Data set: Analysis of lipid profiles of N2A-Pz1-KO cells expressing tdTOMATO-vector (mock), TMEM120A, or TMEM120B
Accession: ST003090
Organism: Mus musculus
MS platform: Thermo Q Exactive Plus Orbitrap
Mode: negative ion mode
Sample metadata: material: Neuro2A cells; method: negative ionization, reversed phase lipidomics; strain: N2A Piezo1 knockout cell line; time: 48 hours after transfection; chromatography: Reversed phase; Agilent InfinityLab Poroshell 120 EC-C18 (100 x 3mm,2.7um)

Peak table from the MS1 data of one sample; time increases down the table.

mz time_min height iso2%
787.8305 16.66 1.6e5 -
773.8149 16.66 9.2e4 -
785.8144 16.69 6.8e4 -
429.0540 16.70 1.0e5 -
788.8335 16.70 8.2e4 -
286.0391 16.72 7.8e4 -
877.7902 16.75 5.9e5 21
853.7461 16.75 7.1e4 -
880.7648 16.76 7.9e4 -
429.0540 16.77 9.7e4 -
241.0563 16.78 7.9e4 -
903.8054 16.80 3.1e5 24
801.8457 16.80 6.0e4 -
286.0391 16.85 8.5e4 -
930.8886 16.86 1.6e5 27
429.0537 16.88 8.1e4 -
956.9062 16.89 1.4e5 31
228.2051 16.89 6.0e4 -
204.0360 16.90 3.6e5 -
201.0256 16.90 3.4e5 -
1021.8687 16.90 2.3e5 -
624.9196 16.92 8.3e4 -
981.8746 16.92 6.2e4 -
350.1254 16.93 1.0e5 -
288.9978 16.93 7.7e4 -
417.3223 16.94 1.1e5 -
429.0538 16.94 8.2e4 -
255.2261 16.94 7.4e4 -
283.2562 16.94 7.1e4 -
480.3267 16.96 5.9e4 -
239.1291 16.98 1.0e5 -
830.8796 16.98 6.2e4 -
201.0256 17.00 3.5e5 -
292.0251 17.03 1.5e5 -
429.0540 17.03 8.9e4 -
429.0543 17.09 1.1e5 -
829.8768 17.09 8.5e4 -
815.8612 17.10 6.5e4 -
905.8210 17.12 1.2e5 -
283.2563 17.12 7.1e4 -
